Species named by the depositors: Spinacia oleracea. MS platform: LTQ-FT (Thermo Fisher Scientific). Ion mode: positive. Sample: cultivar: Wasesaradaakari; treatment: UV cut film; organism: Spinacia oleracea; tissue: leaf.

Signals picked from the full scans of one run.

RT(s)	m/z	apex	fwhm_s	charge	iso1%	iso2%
1117	394.902	1.9e4	8	-	-	-
1117	394.897	1.9e4	17	-	-	-
1117	425.277	1.9e4	10	-	-	-
1117	460.719	1.8e4	8	-	-	-
1117	346.161	1.6e4	4	-	-	-
1117	614.311	1.4e4	18	-	-	-
1117	552.880	1.4e4	15	-	-	-
1117	368.572	1.4e4	8	-	-	-
1117	359.737	1.3e4	6	-	-	-
1117	359.726	1.3e4	8	-	-	-
1117	327.691	1.2e4	11	-	-	-
1117	1117.689	1.2e4	8	-	-	-
1117	368.576	1.1e4	13	-	-	-
1117	394.919	1.1e4	9	-	-	-
1117	154.173	1.1e4	6	-	-	-
1117	460.727	1.0e4	15	-	-	-
1117	359.744	1.0e4	10	-	-	-
1117	308.001	1.0e4	23	-	-	-
1117	179.868	1.0e4	8	-	-	-
1117	215.841	9.4e3	25	-	-	-
1117	215.843	9.3e3	29	-	-	-
1117	269.803	9.0e3	56	-	-	-
1117	269.798	8.8e3	29	-	-	-
1117	345.539	8.4e3	26	-	-	-
1119	691.086	2.9e4	8	-	-	-
1119	614.301	2.9e4	11	-	-	-
1119	552.872	2.4e4	8	-	-	-
1119	789.812	2.1e4	8	-	-	-
1119	425.293	1.8e4	8	-	-	-
1119	394.914	1.7e4	9	-	-	-
1119	921.443	1.6e4	8	-	-	-
1119	460.731	1.5e4	6	-	-	-
1119	368.585	1.2e4	11	-	-	-
1119	539.598	9.9e3	20	-	-	-
1119	345.551	8.4e3	9	-	-	-
1120	573.314	2.0e4	9	-	-	-
1120	502.611	1.6e4	16	-	-	-
1120	425.288	1.6e4	9	-	-	-
1120	394.910	1.6e4	8	-	-	-
1120	1105.722	1.5e4	9	-	-	-
1120	951.263	1.2e4	8	-	-	-
1120	309.998	1.1e4	18	-	-	-
1122	965.280	2.6e4	8	-	-	-
1122	350.117	2.3e4	6	-	-	-
1122	804.293	1.3e4	5	-	-	-
1122	204.090	1.3e4	6	-	-	-
1122	298.109	9.0e3	17	-	-	-
1123	691.097	1.6e4	13	-	-	-
1123	406.165	1.1e4	7	-	-	-
1125	387.183	9.8e3	10	-	-	-
1125	266.233	9.1e3	34	-	-	-
1125	309.998	8.9e3	12	-	-	-
1127	614.282	2.5e4	23	-	-	-
1127	551.353	1.6e4	36	2	51	-
1127	381.036	9.7e3	25	-	-	-
1129	691.047	2.9e4	15	-	-	-
1129	524.191	2.5e4	7	-	-	-
1129	699.859	2.5e4	7	-	-	-
1129	552.842	2.5e4	14	-	-	-
1129	394.890	1.9e4	12	-	-	-
1129	502.586	1.8e4	39	-	-	-
1129	699.608	1.8e4	7	2	124	-
1129	460.705	1.8e4	10	-	-	-
1129	786.793	1.3e4	7	-	-	-
1129	368.565	1.3e4	15	-	-	-
1129	524.859	1.3e4	7	-	-	-
1129	524.374	1.1e4	5	-	-	-
1129	1049.293	1.1e4	14	-	-	-
1129	539.592	1.0e4	23	-	-	-
1129	524.541	9.4e3	7	-	-	-
1129	787.044	9.0e3	9	-	-	-
1129	345.530	8.8e3	7	-	-	-
1130	1157.421	2.8e4	7	3	124	-
1130	789.786	2.1e4	10	-	-	-
1130	921.412	1.5e4	15	-	-	-
1130	1105.684	1.5e4	22	-	-	-
1130	269.801	1.2e4	21	-	-	-
1130	359.737	1.1e4	15	-	-	-
1132	406.165	2.4e4	28	-	-	-
1132	825.859	1.7e4	7	-	-	-
1132	344.134	1.5e4	9	-	-	-
1132	1127.314	1.4e4	7	-	-	-
1132	502.602	1.2e4	15	-	-	-
1132	425.280	1.1e4	34	-	-	-
1134	657.215	2.1e4	9	-	-	-
1134	614.254	1.4e4	14	-	-	-
1134	804.294	1.3e4	9	-	-	-
1134	691.032	1.0e4	12	-	-	-
1134	394.885	9.2e3	15	-	-	-
1135	691.053	2.1e4	18	-	-	-
1135	614.271	2.0e4	29	-	-	-
1135	634.944	1.8e4	5	-	-	-
1135	552.848	1.8e4	23	-	-	-
1135	460.710	1.3e4	56	-	-	-
1137	1140.659	1.1e4	29	-	-	-
1137	204.090	1.1e4	7	-	-	-
1137	635.144	9.3e3	9	-	-	-
1137	309.998	8.8e3	10	-	-	-
1139	552.864	1.5e4	31	-	-	-
1139	460.719	1.1e4	16	-	-	-
1139	308.001	9.8e3	13	-	-	-
1141	266.233	8.1e3	18	-	-	-
1142	819.220	2.5e4	7	1	27	-
1142	626.214	1.2e4	7	-	-	-
1142	249.206	8.6e3	13	-	-	-
1144	471.187	2.2e4	7	-	-	-
1146	1029.379	1.2e4	7	3	128	-
1146	648.254	1.1e4	7	-	-	-
1146	394.888	1.1e4	27	-	-	-
1148	1291.372	1.0e4	8	-	-	-
1150	473.202	1.1e4	20	1	29	-
1152	469.354	1.2e4	27	1	40	-
1152	309.998	9.6e3	8	-	-	-
1153	614.253	1.0e4	19	-	-	-
1153	381.036	9.9e3	77	-	-	-
1155	236.184	2.0e4	17	-	-	-
1155	614.857	1.8e4	11	2	88	-
1155	691.041	1.8e4	9	-	-	-
1155	614.261	1.8e4	15	-	-	-
1155	502.579	1.1e4	15	-	-	-
1155	921.377	1.0e4	13	-	-	-
1157	552.842	1.8e4	26	-	-	-
1157	736.045	1.2e4	17	-	-	-
1159	662.743	1.5e4	11	-	-	-
1159	425.267	1.2e4	58	-	-	-
1159	308.001	1.0e4	28	-	-	-
1161	736.158	1.9e4	9	-	-	-
1161	662.542	1.7e4	9	-	-	-
1161	593.446	1.1e4	17	-	-	-
1161	827.926	8.6e3	7	-	-	-
1161	854.934	8.4e3	9	-	-	-
1161	736.270	8.2e3	13	-	-	-
1163	594.696	2.6e4	9	-	-	-
1163	691.090	2.5e4	9	-	-	-
1163	678.510	2.5e4	9	-	-	-
1163	678.654	2.4e4	7	-	-	-
1163	522.026	2.2e4	7	-	-	-
1163	521.525	2.0e4	7	-	-	-
1163	593.946	1.9e4	9	-	-	-
1163	735.936	1.6e4	9	-	-	-
1163	791.260	1.5e4	7	-	-	-
1163	594.496	1.4e4	9	-	-	-
1163	791.427	1.4e4	7	-	-	-
1163	921.443	1.4e4	15	-	-	-
1163	269.802	1.3e4	13	-	-	-
1163	817.137	1.2e4	9	-	-	-
1163	662.644	1.2e4	20	-	-	-
1163	460.726	1.2e4	9	-	-	-
1163	1043.295	1.1e4	7	-	-	-
1163	816.990	1.0e4	15	-	-	-
1163	539.604	9.9e3	13	-	-	-
1163	1048.718	9.9e3	11	-	-	-
1163	791.595	9.9e3	11	-	-	-
1163	359.738	9.4e3	47	-	-	-
1163	678.079	9.4e3	11	-	-	-
1163	215.843	8.9e3	11	-	-	-
1163	215.841	8.8e3	16	-	-	-
1163	1049.057	8.7e3	7	-	-	-
1163	179.869	8.1e3	11	-	-	-
1163	828.176	8.0e3	15	-	-	-
1163	521.188	8.0e3	11	-	-	-
1164	678.223	2.8e4	9	-	-	-
1164	803.227	2.8e4	7	-	-	-
1164	565.250	2.7e4	7	-	-	-
1164	751.246	2.1e4	7	-	-	-
1164	593.695	1.3e4	9	-	-	-
1164	539.599	1.2e4	14	1	19	-
1164	1097.299	1.2e4	9	-	-	-
1164	359.735	1.2e4	9	-	-	-
1164	662.844	1.1e4	15	-	-	-
1164	593.569	9.9e3	9	-	-	-
1164	602.404	9.9e3	11	-	-	-
1164	828.047	9.5e3	9	-	-	-
1164	368.571	9.2e3	26	-	-	-
1164	595.097	8.4e3	13	-	-	-
1166	965.280	2.6e4	7	-	-	-
1166	691.062	2.2e4	13	-	-	-
1166	552.853	1.8e4	11	-	-	-
1166	420.187	1.6e4	7	-	-	-
1166	593.822	1.4e4	17	-	-	-
1166	921.407	1.4e4	15	-	-	-
1166	817.278	1.0e4	13	-	-	-
1166	889.265	9.2e3	13	-	-	-
1168	1082.399	2.4e4	8	-	-	-
1168	1081.398	1.8e4	6	3	168	-
1168	321.155	1.7e4	8	-	-	-
1168	665.230	1.1e4	8	-	-	-
1168	469.354	9.8e3	22	-	-	-
1170	695.277	2.5e4	8	-	-	-
1170	712.304	2.1e4	8	-	-	-
1170	374.145	1.5e4	8	-	-	-
1170	563.653	1.1e4	8	-	-	-
1172	425.202	1.7e4	10	-	-	-
1172	1123.682	1.4e4	28	-	-	-
1174	425.283	1.1e4	27	-	-	-
1174	394.906	1.1e4	15	-	-	-
1176	732.270	1.1e4	19	-	-	-
1178	732.773	1.9e4	11	-	-	-
1178	1124.686	9.6e3	28	1	54	-
1178	670.367	9.0e3	13	-	-	-
1178	521.203	8.8e3	6	-	-	-
1180	732.473	2.8e4	11	-	-	-
1180	665.975	1.8e4	17	-	-	-
1180	302.124	1.7e4	8	-	-	-
1180	665.885	1.7e4	8	-	-	-
1180	610.561	1.6e4	9	-	-	-
1180	921.389	1.1e4	11	-	-	-
1180	732.874	1.1e4	15	-	-	-
1180	732.974	1.1e4	9	-	-	-
1180	610.812	9.0e3	15	-	-	-
1180	324.207	8.3e3	73	-	-	-
1182	813.747	2.2e4	9	-	-	-
1182	666.158	1.8e4	11	-	-	-
1182	666.067	1.8e4	8	-	-	-
1182	813.858	1.8e4	15	-	-	-
1182	491.176	1.4e4	11	-	-	-
1182	714.253	1.3e4	6	1	43	-
1182	666.339	8.0e3	13	-	-	-
1183	609.219	2.5e4	7	-	-	-
1183	732.673	2.3e4	15	-	-	-
1183	813.633	2.0e4	21	3	87	-
1183	921.427	1.2e4	17	-	-	-
1183	915.215	1.1e4	8	2	136	-
1183	864.330	9.6e3	7	-	-	-
1185	486.219	2.5e4	7	-	-	-
1185	614.287	2.4e4	11	-	-	-
1185	308.001	1.2e4	19	-	-	-
1185	787.412	7.9e3	13	-	-	-
1187	785.298	2.6e4	11	3	183	-
1187	309.998	1.2e4	47	-	-	-
1187	610.395	1.2e4	21	-	-	-
1189	691.089	2.8e4	15	-	-	-
1189	643.338	2.7e4	17	-	-	-
1189	643.246	2.4e4	19	-	-	-
1189	552.879	2.4e4	11	-	-	-
1189	789.813	2.1e4	8	-	-	-
1189	1009.810	1.8e4	15	-	-	-
1189	536.199	1.4e4	13	-	-	-
1189	541.282	1.2e4	34	-	-	-
1189	666.250	1.1e4	23	-	-	-
1189	610.478	8.4e3	23	-	-	-
1191	1010.100	2.7e4	8	-	-	-
1191	883.838	2.6e4	17	-	-	-
1191	589.226	2.6e4	8	3	94	-
1191	982.656	2.4e4	8	1	37	-
1191	707.571	2.2e4	13	-	-	-
1191	983.324	2.1e4	8	-	-	-
1191	984.702	1.9e4	8	-	-	-
1191	1009.527	1.5e4	13	-	-	-
1191	884.212	1.1e4	19	-	-	-
1191	707.056	1.1e4	15	-	-	-
1191	643.428	9.1e3	15	-	-	-
1193	502.586	2.3e4	15	-	-	-
1193	394.890	2.3e4	15	-	-	-
1193	589.310	2.2e4	13	3	128	-
1193	921.393	2.2e4	15	-	-	-
1193	884.086	2.2e4	11	-	-	-
1193	425.265	2.1e4	17	-	-	-
1193	544.056	2.1e4	8	-	-	-
1193	790.160	1.9e4	8	-	-	-
1193	707.670	1.8e4	15	-	-	-
1193	1009.954	1.7e4	9	-	-	-
1193	873.433	1.6e4	8	-	-	-
1193	681.440	1.5e4	13	-	-	-
1193	368.564	1.4e4	19	-	-	-
1193	982.478	1.1e4	8	-	-	-
1193	368.571	9.2e3	23	-	-	-
1193	327.692	8.2e3	46	-	-	-
1195	642.701	2.8e4	11	-	-	-
1195	585.039	2.5e4	8	-	-	-
1195	785.888	2.0e4	6	-	-	-
1195	544.364	1.7e4	13	-	-	-
1195	789.728	1.7e4	6	-	-	-
1195	589.726	1.6e4	13	-	-	-
1195	786.189	1.1e4	11	-	-	-
1195	811.193	8.6e3	12	-	-	-
1195	544.132	8.0e3	17	-	-	-
1197	552.828	2.9e4	13	-	-	-
1197	350.117	2.7e4	93	-	-	-
1197	883.338	2.4e4	8	-	-	-
1197	425.257	2.2e4	12	-	-	-
1197	368.557	1.6e4	11	-	-	-
1197	1006.719	1.5e4	6	-	-	-
1197	642.609	1.4e4	13	-	-	-
1197	832.536	1.1e4	9	-	-	-
1197	1000.953	9.6e3	8	-	-	-
1197	394.885	9.0e3	10	-	-	-
1197	514.746	9.0e3	31	2	79	-
1197	1009.653	9.0e3	17	-	-	-
1197	249.206	8.4e3	51	-	-	-
1198	1009.671	2.0e4	13	-	-	-
1198	607.204	1.3e4	8	-	-	-
1198	460.701	1.1e4	8	-	-	-
1198	1010.244	8.3e3	13	-	-	-
1200	589.477	2.1e4	15	-	-	-
1200	478.193	1.2e4	10	-	-	-
1200	308.001	1.2e4	33	-	-	-
1202	623.210	1.9e4	6	-	-	-
1204	309.998	1.1e4	14	-	-	-
1204	708.090	8.4e3	35	-	-	-
1206	789.794	1.9e4	18	-	-	-
1206	648.168	1.8e4	17	-	-	-
1206	649.082	1.3e4	23	-	-	-
1206	865.111	9.1e3	15	-	-	-
1206	862.890	8.8e3	29	-	-	-
1206	249.206	8.7e3	18	-	-	-
1208	691.075	2.7e4	35	-	-	-
1208	236.184	2.4e4	67	-	-	-
1208	614.291	2.4e4	45	-	-	-
1208	552.862	2.1e4	10	-	-	-
1208	1123.683	2.0e4	49	-	-	-
1208	460.717	1.6e4	18	-	-	-
1208	1105.690	1.5e4	19	-	-	-
1208	739.193	1.5e4	8	-	-	-
1208	502.601	1.4e4	48	-	-	-
1208	1015.763	1.4e4	6	-	-	-
1208	708.182	1.0e4	15	-	-	-
1210	598.156	2.9e4	13	-	-	-
1210	730.257	2.8e4	8	-	-	-
1210	614.279	2.8e4	35	-	-	-
1210	812.711	2.8e4	12	-	-	-
1210	738.920	2.7e4	8	-	-	-
1210	812.611	2.3e4	10	-	-	-
1210	789.783	2.2e4	23	-	-	-
1210	598.001	2.2e4	10	-	-	-
1210	738.829	2.1e4	8	-	-	-
1210	707.094	1.9e4	10	-	-	-
1210	813.010	1.9e4	15	-	-	-
1210	598.310	1.8e4	10	-	-	-
1210	598.074	1.8e4	14	-	-	-
1210	502.595	1.8e4	31	-	-	-
1210	965.393	1.7e4	10	-	-	-
1210	425.277	1.7e4	46	-	-	-
1210	971.626	1.4e4	10	-	-	-
1210	738.738	1.4e4	12	-	-	-
1210	988.473	1.4e4	8	-	-	-
1210	764.717	1.4e4	17	-	-	-
1210	970.748	1.4e4	12	1	64	-
1210	469.354	1.2e4	18	1	47	-
1210	598.387	1.2e4	21	-	-	-
1210	368.572	1.2e4	36	-	-	-
1210	902.789	9.7e3	12	-	-	-
1210	739.102	9.6e3	13	-	-	-
1210	1109.997	8.5e3	13	-	-	-
1210	345.538	8.5e3	29	-	-	-
1212	970.874	2.4e4	12	-	-	-
1212	677.427	1.8e4	8	-	-	-
1212	812.808	1.8e4	13	-	-	-
1212	764.940	1.6e4	11	-	-	-
1212	764.496	1.2e4	15	-	-	-
1212	860.306	1.2e4	13	-	-	-
1212	776.699	1.1e4	17	-	-	-
1212	1109.555	1.0e4	19	-	-	-
1212	1015.886	1.0e4	10	-	-	-
1212	778.898	8.6e3	23	-	-	-
1214	971.248	2.7e4	17	-	-	-
1214	863.776	2.4e4	17	-	-	-
1214	777.600	2.4e4	13	1	35	-
1214	614.265	2.0e4	9	-	-	-
1214	862.995	1.9e4	17	-	-	-
1214	777.699	1.7e4	11	-	-	-
1214	597.846	1.4e4	19	-	-	-
1214	1109.711	1.4e4	15	-	-	-
1214	860.181	1.1e4	17	-	-	-
1214	982.918	1.1e4	13	-	-	-
1214	812.507	1.1e4	13	-	-	-
1214	1109.425	9.9e3	10	-	-	-
1216	598.002	2.8e4	7	-	-	-
1216	597.925	2.7e4	21	-	-	-
1216	860.056	2.0e4	17	-	-	-
1216	647.417	1.6e4	13	-	-	-
1216	598.233	1.5e4	17	-	-	-
1216	649.000	1.2e4	19	-	-	-
1216	812.420	1.1e4	11	2	123	-
1216	865.219	9.1e3	21	-	-	-
1218	863.557	1.7e4	23	-	-	-
1218	1109.851	1.1e4	15	-	-	-
1218	492.202	1.1e4	17	-	-	-
1218	309.998	1.0e4	13	-	-	-
1218	864.998	8.6e3	11	-	-	-
1220	1097.715	8.6e3	8	-	-	-
1222	411.129	1.5e4	8	-	-	-
1222	446.166	1.4e4	8	-	-	-
1223	691.086	2.2e4	21	-	-	-
1223	1105.709	1.4e4	19	-	-	-
1223	921.432	1.4e4	19	-	-	-
1223	425.292	1.3e4	15	-	-	-
1223	394.913	1.2e4	9	-	-	-
1223	394.918	8.9e3	19	-	-	-
1225	519.244	1.9e4	8	-	-	-
1225	776.900	1.9e4	12	-	-	-
1225	691.099	1.7e4	19	-	-	-
1225	551.353	1.6e4	37	-	-	-
1225	614.313	1.6e4	25	-	-	-
1225	575.234	1.5e4	8	-	-	-
1225	552.882	1.3e4	17	-	-	-
1225	460.734	1.0e4	13	-	-	-
1225	649.235	8.9e3	10	-	-	-
1227	906.133	2.3e4	8	2	134	-
1227	536.271	1.5e4	10	-	-	-
